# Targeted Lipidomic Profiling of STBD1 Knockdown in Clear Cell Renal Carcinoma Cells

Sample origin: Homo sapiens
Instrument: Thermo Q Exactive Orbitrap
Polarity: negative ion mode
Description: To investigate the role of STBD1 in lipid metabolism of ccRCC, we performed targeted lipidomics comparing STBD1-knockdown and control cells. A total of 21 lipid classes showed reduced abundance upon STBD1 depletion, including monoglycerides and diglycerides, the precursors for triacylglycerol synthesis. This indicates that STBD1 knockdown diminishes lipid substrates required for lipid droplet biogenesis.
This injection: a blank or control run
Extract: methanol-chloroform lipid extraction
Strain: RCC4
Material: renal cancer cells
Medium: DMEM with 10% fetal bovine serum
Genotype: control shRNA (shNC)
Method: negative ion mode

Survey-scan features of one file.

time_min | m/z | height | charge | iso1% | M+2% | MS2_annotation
8.88 | 746.513 | 4.5e6 | 1 | 50 | 12 |
8.88 | 865.592 | 2.9e6 | 1 | 50 | 17 |
8.88 | 796.599 | 2.6e6 | - | - | - |
8.88 | 1175.776 | 1.4e6 | 1 | 67 | 26 | C73H107O12-
8.88 | 674.455 | 8.8e5 | 1 | 33 | - |
8.88 | 1550.210 | 8.0e5 | 1 | 80 | 45 |
8.88 | 737.584 | 6.7e5 | 1 | 51 | - |
8.88 | 787.575 | 6.7e5 | 1 | 47 | 46 |
8.88 | 575.586 | 6.0e5 | - | - | - |
8.88 | 814.501 | 3.9e5 | 1 | 50 | - |
8.88 | 799.241 | 3.2e5 | - | - | - |
8.88 | 795.970 | 2.9e5 | - | - | - |
8.88 | 855.562 | 2.5e5 | - | - | - |
8.88 | 435.442 | 2.3e5 | - | - | - |
8.88 | 1179.990 | 2.1e5 | - | - | - |
8.88 | 814.596 | 1.8e5 | 1 | 57 | - |
8.88 | 911.581 | 1.3e5 | - | - | - |
8.90 | 575.539 | 9.8e7 | 1 | 38 | 7 |
8.90 | 565.510 | 7.6e6 | 1 | 34 | 35 |
8.90 | 574.533 | 6.8e6 | - | - | - |
8.90 | 529.533 | 2.8e6 | 1 | 44 | - |
8.90 | 643.526 | 7.5e5 | 1 | 41 | - |
8.90 | 1068.059 | 6.9e5 | 1 | 57 | - |
8.90 | 614.550 | 5.0e5 | 1 | 46 | - |
8.90 | 434.782 | 4.1e5 | - | - | - |
8.90 | 619.565 | 2.7e5 | - | - | - |
8.90 | 823.717 | 2.4e5 | 1 | 48 | - |
8.90 | 664.427 | 2.4e5 | - | - | - |
8.90 | 236.105 | 2.2e5 | - | - | - |
8.90 | 864.585 | 1.8e5 | - | - | - |
8.90 | 609.459 | 1.7e5 | - | - | - |
8.90 | 626.550 | 1.7e5 | - | - | - |
8.90 | 221.154 | 1.5e5 | - | - | - |
8.90 | 1499.116 | 1.5e5 | - | - | - |
8.90 | 810.565 | 1.3e5 | - | - | - |
8.90 | 849.571 | 1.2e5 | - | - | - |
8.93 | 592.529 | 1.2e6 | 1 | 47 | 11 |
8.93 | 790.562 | 1.1e6 | 1 | 39 | 12 |
8.93 | 564.503 | 6.3e5 | - | - | - |
8.93 | 689.516 | 5.5e5 | 1 | 45 | - |
8.93 | 812.546 | 2.7e5 | - | - | - |
8.93 | 611.458 | 2.2e5 | - | - | - |
8.93 | 573.526 | 1.7e5 | - | - | - |
8.93 | 617.550 | 1.4e5 | - | - | - |
8.93 | 1686.185 | 1.4e5 | - | - | - |
8.95 | 746.579 | 2.7e6 | 1 | 41 | 12 | C41H80NO10-
8.95 | 772.529 | 1.1e6 | 1 | 43 | 25 | C45H75NO7P-
8.95 | 736.550 | 6.7e5 | 1 | 50 | 26 |
8.95 | 568.492 | 3.1e5 | - | - | - |
8.95 | 814.565 | 2.3e5 | - | - | - |
8.95 | 856.566 | 1.2e5 | - | - | - |
8.98 | 740.524 | 8.8e5 | 1 | 52 | - | PE 36:3, C41H76NO8P [M-H]-
8.98 | 854.592 | 4.8e5 | 1 | 50 | 16 | PC 38:4, C46H84NO8P [M+HCOO]-
8.98 | 913.582 | 4.2e5 | 1 | 51 | - | PI 40:4, C49H87O13P [M-H]-
8.98 | 1001.567 | 3.0e5 | - | - | - |
8.98 | 808.511 | 1.7e5 | 1 | 39 | - |
9.01 | 887.566 | 9.4e5 | 1 | 51 | 18 |
9.01 | 248.960 | 1.6e5 | - | - | - |
9.01 | 1069.553 | 1.3e5 | - | - | - |
9.03 | 816.577 | 7.3e5 | 1 | 56 | 13 | PC 35:2, C43H82NO8P [M+HCOO]-
9.03 | 598.506 | 1.9e5 | - | - | - |
9.03 | 734.512 | 1.5e5 | 1 | 40 | - |
9.06 | 764.524 | 1.9e6 | 1 | 48 | - | PE 38:5, C43H76NO8P [M-H]-
9.06 | 832.512 | 3.0e5 | 1 | 58 | - |
9.06 | 900.499 | 1.4e5 | 1 | 52 | - |
9.09 | 837.550 | 4.2e5 | 1 | 44 | - | PI 34:0, C43H83O13P [M-H]-
9.11 | 758.579 | 2.8e5 | 1 | 48 | - | C42H80NO10-
9.11 | 939.597 | 2.0e5 | 1 | 56 | - | PI 42:5, C51H89O13P [M-H]-
9.14 | 709.552 | 3.0e6 | 1 | 41 | 11 |
9.14 | 777.540 | 5.7e5 | 1 | 44 | - |
9.14 | 812.581 | 3.8e5 | 1 | 50 | - | C44H82NO7P [M+HCOO]-
9.14 | 845.527 | 2.8e5 | 1 | 36 | 11 |
9.17 | 708.546 | 2.1e5 | - | - | - |
9.19 | 863.566 | 4.8e6 | 1 | 51 | - |
9.19 | 931.553 | 6.0e5 | 1 | 44 | - | C46H85NaO15P-
9.19 | 762.566 | 4.3e5 | 1 | 43 | 12 | C41H81NO9P-
9.19 | 838.597 | 2.6e5 | 1 | 53 | 17 | C46H84NO7P [M+HCOO]-
9.19 | 999.540 | 2.1e5 | 1 | 52 | - |
9.19 | 702.508 | 1.5e5 | 1 | 34 | - |
9.22 | 722.513 | 7.0e6 | 1 | 45 | 12 | C41H73NO7P-
9.22 | 790.501 | 1.1e6 | 1 | 44 | 13 |
9.22 | 858.488 | 4.7e5 | 1 | 47 | 15 |
9.22 | 672.498 | 4.3e5 | 1 | 33 | - |
9.22 | 926.476 | 2.3e5 | 1 | 51 | 14 |
9.25 | 766.539 | 4.3e5 | 1 | 45 | 13 |
9.25 | 878.592 | 3.1e5 | 1 | 77 | - | C49H85NO10P-
9.25 | 901.582 | 2.1e5 | - | - | - | PI 39:3, C48H87O13P [M-H]-
9.25 | 780.472 | 1.4e5 | 1 | 38 | 30 |
9.28 | 748.529 | 4.0e6 | 1 | 49 | - | C43H75NO7P-
9.28 | 816.517 | 7.0e5 | 1 | 49 | 14 |
9.28 | 884.504 | 2.9e5 | 1 | 50 | 17 |
9.28 | 952.491 | 1.7e5 | 1 | 55 | - |
9.28 | 806.488 | 1.3e5 | 1 | 73 | 31 |
9.30 | 728.524 | 4.1e5 | 1 | 47 | 13 | C40H76NO8P [M-H]-
9.30 | 865.593 | 2.0e5 | - | - | - |
9.33 | 774.545 | 3.8e5 | - | - | - |
9.33 | 775.597 | 3.6e5 | 1 | 38 | 14 | SM 36:1;O2, C41H83N2O6P [M+HCOO]-
9.33 | 577.555 | 3.2e5 | - | - | - |
9.33 | 567.526 | 1.8e5 | - | - | - |
9.33 | 316.948 | 1.2e5 | - | - | - |
9.36 | 889.582 | 6.9e5 | 1 | 56 | 18 | PI 38:2, C47H87O13P [M-H]-
9.36 | 880.607 | 3.9e5 | 1 | 54 | 17 | PC 40:5, C48H86NO8P [M+HCOO]-
9.36 | 788.581 | 3.7e5 | 1 | 44 | 9 | C42H82NO7P [M+HCOO]-
9.39 | 778.561 | 3.3e6 | 1 | 44 | 12 |
9.39 | 846.548 | 5.7e5 | 1 | 43 | 14 |
9.39 | 914.536 | 2.8e5 | 1 | 42 | - |
9.39 | 982.524 | 1.2e5 | 1 | 49 | - |
9.41 | 724.529 | 8.9e5 | 1 | 46 | 11 |
9.44 | 698.513 | 6.1e5 | 1 | 39 | - | C39H74NO7P [M-H]-
9.44 | 906.624 | 3.6e5 | 1 | 49 | 17 | PC 42:6, C50H88NO8P [M+HCOO]-
9.44 | 1009.542 | 1.8e5 | 1 | 33 | - |
9.44 | 878.515 | 1.6e5 | - | - | - |
9.44 | 856.537 | 1.4e5 | 1 | 52 | - |
9.44 | 930.523 | 1.3e5 | 1 | 40 | - |
9.47 | 788.545 | 3.8e6 | 1 | 48 | 67 |
9.47 | 872.564 | 2.5e6 | 1 | 49 | 14 |
9.47 | 750.543 | 1.1e6 | 1 | 46 | 13 | PE O-38:5, C43H78NO7P [M-H]-
9.47 | 940.551 | 7.1e5 | 1 | 45 | 20 |
9.47 | 794.548 | 5.4e5 | 1 | 48 | 33 |
9.47 | 862.535 | 2.1e5 | - | - | - |
9.47 | 760.529 | 1.5e5 | 1 | 63 | 41 | C44H76NO7P [M-H]-
9.47 | 1548.121 | 1.2e5 | 1 | 102 | 87 |
9.49 | 804.576 | 3.3e7 | 1 | 46 | 13 |
9.49 | 775.549 | 8.0e5 | 1 | 48 | 17 | PG 36:1, C42H81O10P [M-H]-
9.49 | 1564.153 | 6.7e5 | 1 | 98 | 46 |
9.49 | 744.555 | 4.5e5 | 1 | 37 | - |
9.49 | 863.570 | 2.4e5 | - | - | - |
9.49 | 1632.140 | 2.4e5 | 1 | 108 | 59 |
9.49 | 803.575 | 2.3e5 | - | - | - |
9.49 | 934.533 | 1.2e5 | 1 | 61 | - |
9.52 | 858.526 | 1.9e5 | 1 | 45 | - |
9.52 | 1008.538 | 1.9e5 | - | - | - |
9.52 | 814.561 | 1.3e5 | - | - | - |
9.55 | 582.511 | 1.6e7 | 1 | 38 | 8 | C35H68NO5-
9.55 | 572.482 | 2.0e6 | 1 | 37 | 35 |
9.55 | 854.592 | 6.6e5 | 1 | 49 | - | PC 38:4, C46H84NO8P [M+HCOO]-
9.55 | 536.504 | 4.8e5 | 1 | 39 | - |
9.55 | 599.501 | 4.5e5 | 1 | 24 | - |
9.55 | 1590.169 | 2.3e5 | 1 | 116 | 50 |
9.55 | 650.498 | 2.1e5 | 1 | 44 | - |
9.55 | 681.427 | 2.0e5 | - | - | - |
9.55 | 621.521 | 1.8e5 | - | - | - |
9.58 | 830.592 | 1.2e7 | 1 | 50 | 16 | PC 36:2, C44H84NO8P [M+HCOO]-
9.58 | 838.622 | 2.0e5 | - | - | - |
9.60 | 748.529 | 2.6e6 | 1 | 49 | - | C43H75NO7P-
9.60 | 898.580 | 1.3e6 | 1 | 52 | 20 |
9.60 | 880.608 | 3.5e5 | - | - | - |
9.60 | 820.563 | 2.5e5 | 1 | 75 | 47 |
9.60 | 736.528 | 1.8e5 | - | - | - |
9.60 | 770.571 | 1.6e5 | 1 | 44 | - |
9.60 | 888.550 | 1.4e5 | 1 | 55 | - |
9.60 | 1616.183 | 1.2e5 | 1 | 80 | - |
9.63 | 966.567 | 5.2e5 | 1 | 47 | 13 |
9.63 | 816.517 | 3.0e5 | 1 | 44 | - | C44H76NNaO9P-
9.63 | 774.544 | 2.1e5 | - | - | - |
9.66 | 690.508 | 2.9e5 | 1 | 39 | - | PE 32:0, C37H74NO8P [M-H]-
9.66 | 1034.554 | 1.8e5 | 1 | 63 | - |
9.66 | 814.597 | 1.6e5 | 1 | 52 | - |
9.66 | 617.582 | 1.5e5 | 1 | 30 | - |
9.71 | 772.595 | 1.4e6 | 1 | 45 | 15 | C43H82NO10-
9.71 | 608.527 | 3.4e5 | 1 | 41 | - |
9.71 | 762.568 | 3.3e5 | 1 | 54 | 43 |
9.71 | 840.581 | 1.9e5 | - | - | - |
9.71 | 818.570 | 1.7e5 | 1 | 61 | - |
9.71 | 598.498 | 1.3e5 | - | - | - |
9.74 | 724.529 | 7.2e5 | 1 | 44 | 12 |
9.74 | 792.518 | 1.5e5 | 1 | 35 | - |
9.76 | 716.524 | 5.7e6 | 1 | 42 | 11 | PE 34:1, C39H76NO8P [M-H]-
9.76 | 784.512 | 9.1e5 | 1 | 45 | 13 |
9.76 | 852.498 | 3.7e5 | 1 | 34 | - |
9.76 | 920.488 | 1.5e5 | 1 | 59 | - |
9.76 | 777.614 | 1.5e5 | 1 | 37 | - | SM 36:0;O2, C41H85N2O6P [M+HCOO]-
9.79 | 1464.895 | 5.9e5 | 1 | 85 | 40 |
9.79 | 686.513 | 1.5e5 | 1 | 51 | - | C38H74NO7P [M-H]-
9.79 | 915.599 | 1.2e5 | 1 | 75 | - |
9.82 | 751.547 | 3.2e5 | - | - | - |
9.82 | 736.529 | 2.8e5 | 1 | 49 | - |
9.82 | 970.502 | 1.5e5 | 1 | 37 | - |
9.85 | 766.539 | 5.4e6 | 1 | 49 | 13 |
9.85 | 834.527 | 7.7e5 | 1 | 53 | 16 |
9.85 | 902.515 | 2.6e5 | 1 | 56 | 18 |
9.85 | 1438.879 | 2.1e5 | 1 | 82 | 37 |
9.85 | 762.542 | 1.5e5 | - | - | - |
9.87 | 742.540 | 1.4e7 | 1 | 46 | 12 |
9.87 | 810.527 | 1.9e6 | 1 | 48 | 14 |
9.87 | 792.554 | 1.3e6 | 1 | 52 | 17 | PE 40:5, C45H80NO8P [M-H]-
9.87 | 878.515 | 7.4e5 | 1 | 52 | 15 |
9.87 | 800.498 | 2.3e5 | 1 | 57 | 47 |
9.87 | 860.541 | 1.7e5 | 1 | 53 | - |
9.87 | 1486.085 | 1.5e5 | 1 | 97 | - |
9.87 | 868.485 | 1.4e5 | 1 | 46 | 53 |
9.90 | 1261.815 | 4.4e5 | 1 | 69 | 33 |
9.90 | 946.502 | 3.1e5 | 1 | 55 | 21 |
9.90 | 1014.489 | 1.3e5 | 1 | 65 | - |
9.96 | 1235.799 | 1.7e5 | 1 | 91 | - |
9.96 | 864.613 | 1.2e5 | 1 | 52 | - |
9.96 | 581.527 | 1.2e5 | - | - | - |
9.98 | 584.526 | 5.1e6 | 1 | 41 | 8 |
9.98 | 574.498 | 2.8e6 | 1 | 37 | 30 |
9.98 | 601.517 | 8.5e5 | 1 | 42 | 10 |
